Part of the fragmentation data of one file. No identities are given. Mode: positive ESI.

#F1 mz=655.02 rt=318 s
* 468.953/10000
* 636.057/9595
* 637.160/6934
* 554.147/5532
* 555.119/4807
* 431.001/3716
* 262.033/3198
* 610.016/2458
* 638.003/2078
* 438.189/2026
* 553.471/2017
* 557.317/1940
* 594.181/1887
* 596.426/1857
* 471.112/1785
* 556.078/1678
* 432.033/1543
* 593.046/1376
* 432.869/1345
* 541.967/1334
* 639.152/1310
* 569.870/1277

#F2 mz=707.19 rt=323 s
* 688.922/10000
* 606.992/5449
* 622.937/4412
* 459.217/4299
* 519.254/3809
* 690.183/3687
* 518.235/3286
* 661.037/3057
* 460.207/2881
* 687.792/2839
* 560.190/2715
* 624.130/2644
* 559.075/2598
* 589.144/2346
* 654.106/2080
* 485.162/2040
* 609.131/1930
* 594.134/1880
* 621.971/1869
* 544.147/1840
* 663.444/1780
* 527.212/1754

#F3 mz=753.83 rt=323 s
* 569.074/10000
* 736.143/7173
* 735.135/6504
* 668.956/3337
* 709.321/2920
* 734.345/2844
* 606.232/2583
* 607.096/2343
* 543.175/2068
* 527.020/1902
* 585.158/1776
* 718.452/1754
* 678.884/1591
* 710.323/1588
* 573.212/1578
* 691.169/1533
* 568.047/1512
* 736.980/1501
* 669.858/1494
* 249.308/1437
* 635.965/1409
* 617.479/1344

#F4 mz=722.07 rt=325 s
* 702.452/10000
* 703.522/7002
* 704.303/2805
* 705.083/2384
* 537.021/2305
* 439.286/2214
* 575.123/1865
* 610.029/1797
* 623.100/1764
* 553.129/1433
* 438.236/1344
* 711.536/1248
* 557.362/1241
* 679.104/1176
* 519.139/1097
* 593.306/1088
* 677.359/1050
* 282.162/1036
* 676.398/955
* 622.328/907
* 637.101/869
* 604.417/816

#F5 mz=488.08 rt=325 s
* 261.955/10000
* 368.011/9668
* 428.014/8296
* 470.264/6689
* 469.331/5688
* 265.201/5020
* 397.924/4905
* 308.196/4290
* 404.100/3093
* 403.014/2250
* 443.177/2152
* 264.096/1794
* 341.026/1721
* 307.086/1455
* 427.153/1451
* 370.182/1406
* 471.169/1190
* 371.341/1183
* 444.271/1097
* 458.464/1064
* 441.098/1061
* 441.982/1041

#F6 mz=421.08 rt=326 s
* 287.107/10000
* 246.087/7544
* 403.130/6919
* 402.145/5010
* 404.155/4146
* 232.028/3774
* 261.997/2913
* 265.116/2793
* 233.083/1924
* 264.011/1797
* 273.030/1760
* 212.997/1730
* 305.155/1726
* 335.992/1580
* 377.153/1505
* 361.239/1448
* 304.278/1349
* 270.205/1295
* 360.192/1210
* 291.094/1164
* 373.981/1072
* 249.226/1000

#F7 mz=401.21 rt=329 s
* 381.998/10000
* 383.131/5381
* 384.044/4097
* 212.860/1694
* 268.196/1583
* 340.240/982
* 246.108/870
* 251.158/723
* 317.101/629
* 250.167/611
* 265.133/542
* 385.081/493
* 341.155/483
* 333.054/463
* 286.139/365
* 197.133/362
* 299.191/354
* 302.043/321
* 357.163/308

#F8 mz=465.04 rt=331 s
* 446.122/10000
* 404.165/4338
* 448.099/3584
* 447.122/3215
* 380.138/1902
* 366.249/1888
* 335.114/1858
* 420.068/1805
* 262.124/1804
* 265.259/1754
* 405.197/1709
* 421.197/1709
* 418.148/1660
* 403.185/1569
* 303.301/1436
* 350.304/1421
* 346.068/1310
* 364.104/1305
* 449.328/1240
* 434.176/1179
* 428.309/1174
* 402.173/1110

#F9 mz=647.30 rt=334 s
* 628.271/10000
* 400.079/6284
* 499.095/4814
* 629.944/4509
* 629.166/4006
* 602.196/3843
* 603.183/2798
* 586.037/2344
* 262.090/2250
* 440.101/2173
* 501.937/2124
* 439.003/2026
* 518.165/2026
* 504.200/1987
* 561.997/1987
* 436.128/1907
* 547.037/1874
* 587.088/1868
* 420.034/1809
* 515.219/1710
* 486.099/1658
* 528.920/1576

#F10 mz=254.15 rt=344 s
* 195.130/10000
* 194.124/6733
* 237.172/4119
* 209.202/550
* 220.237/541
* 236.123/517
* 211.146/376

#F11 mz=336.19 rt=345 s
* 318.146/10000
* 262.120/9839
* 218.219/9341
* 317.177/9312
* 319.138/5972
* 251.247/4431
* 267.089/2742
* 174.923/2729
* 217.174/2571
* 277.071/2373
* 275.076/2300
* 276.069/2151
* 292.263/2139
* 208.014/1914
* 171.074/1860
* 249.188/1814
* 290.189/1808
* 252.064/1642
* 204.253/1615
* 291.235/1594
* 207.092/1334
* 129.122/1284

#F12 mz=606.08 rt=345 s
* 588.944/10000
* 587.111/6465
* 588.154/3569
* 400.056/2754
* 384.081/2269
* 459.215/2001
* 561.242/1943
* 521.035/1492
* 399.054/1056
* 507.422/775
* 477.257/734
* 485.187/656
* 382.070/652
* 262.006/632
* 490.419/621
* 420.314/616
* 562.274/612
* 572.070/607
* 575.174/584
* 417.058/582
* 493.253/581
* 569.602/565

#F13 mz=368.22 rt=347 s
* 350.080/10000
* 349.117/4224
* 239.072/1388
* 308.106/1382
* 351.068/1281
* 278.076/1155
* 307.131/1043
* 323.159/678
* 324.226/633
* 175.030/524
* 237.079/492
* 321.179/456
* 156.119/456
* 205.142/441
* 322.135/395
* 249.039/385
* 267.160/383
* 309.270/382
* 248.064/379
* 246.045/353
* 221.159/348
* 268.159/326

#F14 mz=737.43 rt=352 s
* 553.039/10000
* 719.352/6514
* 718.520/6211
* 720.196/3247
* 569.133/2150
* 591.212/1833
* 653.049/1820
* 590.291/1610
* 489.376/1505
* 691.045/1361
* 511.138/1353
* 693.520/1327
* 677.307/1229
* 692.812/1229
* 721.062/1146
* 609.238/1141
* 652.257/1111
* 638.174/1105
* 618.119/1086
* 574.191/1059
* 585.248/1044
* 664.094/1025

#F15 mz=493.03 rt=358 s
* 475.125/10000
* 474.184/8979
* 346.070/8965
* 345.161/5586
* 449.168/2213
* 476.314/1865
* 265.255/1678
* 364.242/1664
* 363.347/1643
* 305.226/1504
* 432.130/1434
* 456.329/1415
* 375.165/1356
* 448.203/1355
* 418.174/1344
* 266.224/1278
* 307.033/1210
* 377.189/1204
* 402.178/1171
* 347.136/1148
* 445.969/1148
* 408.190/1137

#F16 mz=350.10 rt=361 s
* 290.094/10000
* 332.245/7334
* 230.192/4575
* 265.095/2910
* 314.240/2546
* 331.165/2179
* 333.265/1332
* 266.162/1152
* 260.140/978
* 306.169/942
* 245.225/927
* 281.332/792
* 249.124/715
* 272.128/693
* 276.186/628
* 305.036/624
* 307.151/525
* 232.007/499
* 248.162/490
* 221.178/487
* 258.129/483
* 229.193/450

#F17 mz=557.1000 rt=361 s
* 539.194/10000
* 538.233/9956
* 368.052/7725
* 472.024/4829
* 540.119/4453
* 410.177/3967
* 456.086/2449
* 512.107/2408
* 439.225/2260
* 438.123/2249
* 457.032/2112
* 473.083/1975
* 537.600/1846
* 400.127/1838
* 513.196/1761
* 496.059/1721
* 441.262/1470
* 509.796/1392
* 497.067/1368
* 495.246/1367
* 384.174/1306
* 409.234/1287

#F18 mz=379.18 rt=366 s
* 361.232/10000
* 299.190/8369
* 217.245/3860
* 246.041/1832
* 302.120/1571
* 156.133/1415
* 232.010/1364
* 362.200/1353
* 360.157/1260
* 281.323/1146
* 343.168/1069
* 112.128/1041
* 284.192/856
* 320.181/756
* 326.276/643
* 239.161/572
* 263.237/568
* 335.217/507
* 264.204/492
* 319.026/486
* 333.277/484
* 158.170/457

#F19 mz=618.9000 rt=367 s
* 600.192/10000
* 601.148/4980
* 575.549/2168
* 602.118/2065
* 471.094/1993
* 588.231/1876
* 558.008/1713
* 433.029/1708
* 517.995/1615
* 533.851/1517
* 581.805/1406
* 573.325/1356
* 599.504/1208
* 384.009/1168
* 583.084/1147
* 406.214/1138
* 574.196/1110
* 411.046/1060
* 503.047/930
* 390.238/892
* 500.022/853
* 564.348/850

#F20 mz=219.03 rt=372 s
* 175.119/10000
* 201.125/3896
* 176.122/1637
* 200.200/1190
* 202.210/559
* 173.046/478
* 112.998/440
* 129.083/366
* 159.051/339

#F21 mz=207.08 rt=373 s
* 123.030/10000
* 190.138/2201
* 187.977/1420
* 189.174/1383
* 135.149/539
* 161.926/364
* 163.187/352
* 79.017/333
* 164.059/328

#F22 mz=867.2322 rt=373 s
* 807.286/10000
* 705.228/4741
* 808.318/2888
* 543.221/2559
* 849.379/2184
* 857.324/1987
* 687.418/1681
* 848.387/1600
* 525.251/1300
* 792.969/1000
* 847.551/966
* 731.190/883
* 718.999/742
* 802.309/737
* 817.601/734
* 686.732/721
* 836.920/720
* 747.121/720
* 706.275/717
* 746.178/659
* 752.430/652
* 622.193/621

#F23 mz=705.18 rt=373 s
* 687.077/10000
* 645.195/7637
* 686.265/7578
* 543.139/6030
* 688.086/5449
* 685.477/3647
* 660.259/2800
* 689.117/2725
* 669.990/2563
* 657.951/2341
* 525.238/2019
* 497.091/1736
* 629.485/1624
* 601.088/1526
* 557.208/1483
* 588.397/1453
* 614.340/1368
* 576.204/1366
* 661.281/1362
* 646.129/1321
* 515.252/1302
* 558.264/1294

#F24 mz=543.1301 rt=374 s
* 525.198/10000
* 381.066/7236
* 524.107/6733
* 526.196/5322
* 406.093/3691
* 457.999/2944
* 497.215/2732
* 396.123/2668
* 363.179/2537
* 459.133/2534
* 469.186/2341
* 498.255/2313
* 483.193/2290
* 481.686/2289
* 496.332/2150
* 423.181/2111
* 499.294/1998
* 395.111/1761
* 324.037/1481
* 362.144/1481
* 454.057/1426
* 368.257/1405

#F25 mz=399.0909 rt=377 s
* 382.027/10000
* 250.167/4417
* 380.064/3298
* 381.154/2986
* 265.097/2781
* 298.200/2006
* 339.242/1483
* 212.980/1053
* 313.910/914
* 251.155/862
* 338.074/649
* 261.975/575
* 270.085/566
* 330.112/521
* 269.114/428
* 247.158/399
* 354.224/386
* 315.021/380
* 230.062/380
* 284.169/367
* 264.073/335
* 353.083/311

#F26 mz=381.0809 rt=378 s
* 362.137/10000
* 233.203/7939
* 261.867/4861
* 363.176/4741
* 364.157/2886
* 300.313/2683
* 296.137/2429
* 246.038/2285
* 265.288/1829
* 344.305/1617
* 251.164/1471
* 303.146/1259
* 299.697/1234
* 321.159/1208
* 334.088/1187
* 337.362/1098
* 371.092/1052
* 336.242/862
* 248.170/851
* 156.166/840
* 267.160/819
* 176.224/803

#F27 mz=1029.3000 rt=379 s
* 969.303/10000
* 867.267/4243
* 970.380/4055
* 705.281/2024
* 849.307/1278
* 1011.224/1193
* 868.325/1125
* 687.315/644
* 1012.159/537
* 706.296/489
* 910.474/479
* 985.857/435
* 850.176/417
* 909.248/413
* 1010.185/382
* 954.957/364
* 968.223/348
* 984.867/332
* 986.913/330
* 1006.622/304

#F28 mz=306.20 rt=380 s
* 188.209/10000
* 118.093/7427
* 288.206/1246
* 287.150/982
* 258.974/604
* 234.218/485
* 246.175/414
* 245.087/308

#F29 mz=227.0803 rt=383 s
* 182.094/10000
* 210.149/3206
* 208.124/1631
* 166.148/1065
* 183.121/1047
* 169.114/367
* 163.904/302

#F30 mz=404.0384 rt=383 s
* 224.117/10000
* 386.178/5454
* 385.192/4351
* 246.037/1779
* 320.074/1564
* 344.096/1542
* 229.944/1368
* 360.178/1229
* 387.094/1222
* 223.282/1110
* 286.251/1071
* 212.949/1050
* 242.117/995
* 288.250/909
* 257.133/885
* 156.062/872
* 359.085/828
* 319.166/779
* 343.096/740
* 214.992/665
* 303.250/645
* 249.146/605

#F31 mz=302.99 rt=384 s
* 257.038/10000
* 285.178/6128
* 284.158/3386
* 287.257/2812
* 245.220/2522
* 123.011/2405
* 171.161/2255
* 129.128/1882
* 286.156/1277
* 244.187/1243
* 213.250/1076
* 266.198/687
* 258.179/649
* 246.106/646
* 243.118/542
* 241.244/424
* 259.217/423
* 293.231/409
* 242.256/402
* 175.228/396
* 260.273/389
* 182.052/384

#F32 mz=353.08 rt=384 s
* 334.183/10000
* 335.195/8833
* 316.263/3521
* 292.107/3296
* 336.326/2083
* 223.154/1887
* 308.249/1580
* 322.073/1321
* 272.176/1138
* 298.297/1102
* 293.348/1095
* 262.155/943
* 309.188/915
* 221.156/866
* 294.329/806
* 224.028/798
* 306.286/761
* 317.292/740
* 252.270/708
* 235.185/683
* 337.310/672
* 324.086/616

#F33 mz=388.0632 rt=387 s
* 370.243/10000
* 369.219/7676
* 227.205/7246
* 208.170/6626
* 371.194/4810
* 328.065/4192
* 270.253/3613
* 271.249/2544
* 303.157/2496
* 287.187/2362
* 260.224/2079
* 272.131/1857
* 268.161/1720
* 197.129/1716
* 352.355/1678
* 353.224/1602
* 304.230/1594
* 344.244/1538
* 343.155/1467
* 298.210/1384
* 269.141/1340
* 288.130/1335

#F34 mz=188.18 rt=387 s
* 172.116/10000
* 171.167/9316
* 129.070/9248
* 112.137/8608
* 154.132/2255
* 130.123/856
* 131.095/527

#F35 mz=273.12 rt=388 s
* 156.064/10000
* 255.141/1744
* 254.180/1464
* 213.113/932
* 228.070/591
* 264.047/442
* 212.204/436
* 256.159/338
* 175.184/302

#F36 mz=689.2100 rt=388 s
* 527.224/10000
* 509.195/7842
* 629.255/5171
* 347.295/3923
* 365.233/2839
* 671.302/2771
* 528.232/2202
* 346.156/2175
* 630.335/1334
* 510.203/1254
* 672.204/1175
* 670.383/1006
* 569.216/778
* 541.211/695
* 642.939/616
* 467.309/520
* 599.108/519
* 604.077/489
* 645.150/436
* 348.194/433
* 499.853/428
* 576.458/392

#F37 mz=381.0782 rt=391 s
* 366.037/10000
* 364.077/7480
* 365.378/5679
* 376.239/1853
* 235.106/1283
* 246.030/1179
* 249.287/1113
* 336.137/1061
* 339.139/1048
* 264.004/1040
* 297.921/999
* 314.079/999
* 213.043/995
* 156.094/981
* 338.226/925
* 322.259/914
* 323.262/900
* 292.241/853
* 299.113/702
* 267.193/679
* 253.224/670
* 337.266/665

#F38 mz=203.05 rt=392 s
* 185.099/10000
* 184.082/4893
* 143.169/4060
* 186.157/1919
* 172.111/1758
* 156.176/1503
* 132.099/1035
* 193.836/970
* 113.115/891
* 162.121/732
* 144.187/398
* 146.138/381
* 179.843/345
* 174.146/327
* 84.882/323

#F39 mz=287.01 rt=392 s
* 269.258/10000
* 241.007/5430
* 268.275/2874
* 227.140/1138
* 186.103/518
* 270.301/504
* 219.070/488
* 196.102/433
* 226.211/432
* 156.075/384
* 251.222/314
* 278.049/309

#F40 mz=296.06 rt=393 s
* 237.004/10000
* 277.163/2192
* 249.016/2122
* 278.240/1952
* 164.191/1409
* 166.105/765
* 162.162/618
* 251.149/607
* 259.320/444
* 225.244/413
* 267.113/373
* 250.101/337
* 279.192/334

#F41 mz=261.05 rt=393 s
* 243.251/10000
* 242.237/9170
* 244.254/6021
* 162.132/5947
* 201.164/3684
* 129.165/3530
* 147.107/2720
* 217.265/2175
* 132.112/2046
* 215.161/1869
* 84.055/1687
* 130.157/1550
* 214.177/1378
* 183.199/1285
* 218.092/1223
* 171.210/1120
* 216.240/1034
* 250.926/1028
* 148.150/1002
* 224.174/992
* 199.150/903
* 143.029/876

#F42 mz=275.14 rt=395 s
* 156.120/10000
* 157.186/9287
* 256.147/5483
* 215.261/4092
* 257.135/3088
* 228.097/3047
* 158.197/2080
* 258.051/1821
* 191.107/1447
* 238.177/1415
* 259.306/1356
* 175.197/1321
* 206.975/1044
* 199.168/862
* 232.108/824
* 265.218/803
* 233.216/696
* 230.235/686
* 203.181/673
* 231.178/673
* 185.090/672
* 118.133/656

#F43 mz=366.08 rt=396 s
* 347.121/10000
* 348.246/3120
* 203.112/3098
* 305.151/3059
* 306.207/1119
* 275.150/1008
* 185.139/696
* 266.050/475
* 246.088/445
* 317.133/371
* 204.166/336
* 322.204/330
* 349.180/312

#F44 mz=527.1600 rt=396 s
* 365.194/10000
* 347.162/8433
* 509.243/7710
* 467.213/5366
* 508.144/2081
* 405.909/1154
* 510.273/911
* 437.306/889
* 407.185/834
* 465.950/748
* 305.273/633
* 366.329/607
* 468.166/478
* 483.212/469
* 453.048/459
* 345.902/423
* 442.081/411
* 348.271/403
* 411.203/386
* 482.289/379
* 203.192/357
* 479.211/349

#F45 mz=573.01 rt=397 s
* 554.087/10000
* 555.092/6626
* 383.999/4299
* 556.127/1901
* 472.136/1821
* 454.221/1160
* 382.161/1072
* 528.068/1019
* 387.168/926
* 512.117/915
* 514.795/872
* 487.907/840
* 513.091/820
* 440.427/803
* 346.117/773
* 537.170/741
* 402.968/732
* 453.371/676
* 444.122/668
* 473.125/665
* 498.068/665
* 386.056/661

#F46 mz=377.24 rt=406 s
* 230.105/10000
* 359.166/8296
* 360.146/3000
* 358.151/2903
* 248.088/1870
* 317.227/1203
* 262.149/1076
* 333.175/781
* 292.043/754
* 331.074/722
* 332.138/663
* 261.212/587
* 246.165/585
* 292.942/579
* 308.025/547
* 243.055/484
* 345.311/476
* 249.066/448
* 330.154/421
* 346.944/413
* 286.072/386
* 216.178/384

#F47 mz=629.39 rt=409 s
* 611.178/10000
* 610.183/9878
* 612.271/5391
* 569.161/3806
* 481.229/3752
* 422.082/3477
* 584.136/2581
* 585.311/2374
* 436.972/2084
* 509.305/2070
* 554.096/2037
* 529.182/1990
* 555.119/1923
* 421.196/1919
* 568.310/1857
* 467.286/1820
* 508.186/1763
* 402.009/1749
* 597.768/1738
* 466.368/1713
* 406.169/1702
* 404.058/1476

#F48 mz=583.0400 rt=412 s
* 564.225/10000
* 565.197/6377
* 566.180/3093
* 538.221/2781
* 384.009/2761
* 482.150/2144
* 453.114/1685
* 469.380/1405
* 436.054/1307
* 497.913/1208
* 523.158/1207
* 539.102/1138
* 484.045/1125
* 426.177/1083
* 521.355/1064
* 435.165/1050
* 552.053/1039
* 415.119/1025
* 359.163/1023
* 492.282/1006
* 522.129/958
* 454.086/953

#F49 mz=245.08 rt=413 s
* 227.200/10000
* 226.144/6064
* 185.178/2612
* 228.177/2277
* 146.105/1920
* 214.205/1322
* 118.085/1027
* 209.248/942
* 200.182/767
* 229.200/662
* 198.226/636
* 217.203/587
* 175.051/527
* 155.106/415
* 192.187/372
* 148.187/361
* 84.109/337
* 208.084/326
* 210.196/323
* 115.105/315
* 203.175/310

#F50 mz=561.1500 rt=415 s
* 542.138/10000
* 544.072/6284
* 543.171/6128
* 517.200/2551
* 501.330/1482
* 516.245/1221
* 447.301/1204
* 432.316/1194
* 502.370/1103
* 498.174/1034
* 530.030/1022
* 525.143/997
* 445.343/994
* 441.078/963
* 500.396/913
* 499.465/895
* 372.009/889
* 462.406/886
* 440.060/882
* 477.018/859
* 439.178/851
* 414.248/844

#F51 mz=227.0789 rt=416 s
* 211.180/10000
* 169.148/1931
* 212.240/1638
* 184.128/1519
* 210.197/1192
* 100.080/1046
* 168.140/897
* 183.092/549
* 70.031/377

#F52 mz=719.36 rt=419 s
* 701.426/10000
* 700.403/4299
* 674.430/2491
* 709.100/2358
* 438.318/2272
* 702.251/2065
* 696.523/1425
* 695.805/1259
* 533.040/1225
* 601.268/1206
* 556.439/1199
* 671.947/1102
* 282.276/1001
* 571.162/958
* 688.139/935
* 673.654/924
* 633.965/844
* 602.134/842
* 659.137/831
* 599.195/825
* 660.150/823
* 675.225/782

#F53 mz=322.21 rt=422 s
* 304.222/10000
* 303.124/9443
* 261.088/9287
* 305.187/9224
* 262.150/6021
* 174.983/5352
* 238.132/4819
* 277.310/3716
* 192.111/3433
* 250.142/3198
* 237.016/2820
* 263.251/2778
* 264.200/2773
* 278.347/2344
* 248.214/2306
* 234.106/2240
* 235.160/2190
* 306.197/2036
* 275.269/1970
* 232.128/1796
* 312.373/1787
* 156.123/1740

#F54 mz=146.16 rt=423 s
* 129.167/10000
* 72.084/5391
* 75.165/2463
* 112.201/1748
* 58.122/591

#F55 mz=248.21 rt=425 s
* 131.161/10000
* 189.114/5894
* 230.116/3376
* 229.119/2827
* 204.085/1819
* 231.138/1788
* 212.128/1091
* 201.054/1013
* 211.164/711
* 129.023/641
* 203.167/572
* 143.103/534
* 175.162/495
* 202.212/465
* 208.057/444
* 159.138/422
* 148.187/362
* 232.160/318
* 213.077/305

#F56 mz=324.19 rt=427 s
* 224.007/10000
* 306.050/3259
* 305.335/1073
* 206.027/606
* 307.168/480
* 225.104/456
* 195.080/345

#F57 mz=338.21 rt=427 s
* 319.117/10000
* 320.198/6929
* 321.124/6094
* 208.214/2242
* 277.183/1632
* 262.105/1620
* 278.132/1510
* 276.279/1395
* 293.154/1390
* 292.019/1271
* 175.001/1262
* 294.269/1222
* 290.958/1161
* 223.167/1157
* 156.077/1035
* 328.882/992
* 264.153/989
* 279.223/873
* 301.179/854
* 265.209/848
* 217.018/797
* 280.172/765

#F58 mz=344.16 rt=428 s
* 326.206/10000
* 196.888/8086
* 325.228/8057
* 156.053/5322
* 327.182/3865
* 284.201/3745
* 118.149/2441
* 213.165/2091
* 283.247/2074
* 246.120/1699
* 163.071/1652
* 298.271/1486
* 227.283/1393
* 297.142/1381
* 255.232/1368
* 274.927/1243
* 285.144/1193
* 140.124/1183
* 254.094/1094
* 300.169/1075
* 228.241/1046
* 299.240/1022

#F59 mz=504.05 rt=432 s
* 486.275/10000
* 485.265/4675
* 487.279/2834
* 420.003/1469
* 459.211/1289
* 389.184/1192
* 443.197/1186
* 386.128/1180
* 406.141/1136
* 468.269/1135
* 384.065/1125
* 444.085/1088
* 375.212/1055
* 368.925/944
* 315.166/936
* 460.162/890
* 388.163/881
* 383.217/870
* 469.348/827
* 368.064/796
* 429.224/784
* 458.089/767

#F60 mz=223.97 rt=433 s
* 206.058/10000
* 177.053/4482
* 207.054/2266
* 95.009/632
* 178.087/496
* 156.157/414
* 194.042/347
* 215.100/309
* 125.119/302

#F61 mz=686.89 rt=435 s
* 668.169/10000
* 669.166/7158
* 667.313/5254
* 670.038/3623
* 585.964/3093
* 614.373/2712
* 641.292/2302
* 596.216/1899
* 539.187/1842
* 497.252/1765
* 627.197/1732
* 642.273/1725
* 656.153/1688
* 587.097/1624
* 643.268/1621
* 525.189/1423
* 624.625/1356
* 507.067/1294
* 644.201/1282
* 588.175/1277
* 584.960/1260
* 480.313/1242

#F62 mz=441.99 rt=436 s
* 424.179/10000
* 423.154/6426
* 262.019/2764
* 156.153/2456
* 381.158/1456
* 397.219/1354
* 425.172/1315
* 140.153/1075
* 398.195/1021
* 294.232/1000
* 395.021/859
* 326.228/851
* 265.219/850
* 250.160/845
* 253.179/827
* 249.245/825
* 251.095/811
* 279.049/796
* 368.064/794
* 313.138/793
* 406.236/792
* 382.234/787

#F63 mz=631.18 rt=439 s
* 612.288/10000
* 384.002/9863
* 613.311/7598
* 531.031/5049
* 614.216/2460
* 586.267/2198
* 484.263/2098
* 584.019/1995
* 546.068/1968
* 494.124/1855
* 556.138/1836
* 570.145/1776
* 483.076/1738
* 502.354/1724
* 530.057/1635
* 571.393/1626
* 515.301/1552
* 442.001/1451
* 557.167/1365
* 513.250/1312
* 450.085/1241
* 541.042/1204

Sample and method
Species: Bacillus
MS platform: LTQ FT
Preparation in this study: Bacterial colonies on agar sampled directly by nanospray desorption electrospray ionisation (nanoDESI) MS/MS on an LTQ FT instrument.
Material: bacterial colony
Method: nanoDESI LTQ FT
Dataset: MS/MS networking guided analysis of molecule and gene cluster families - Figure 1
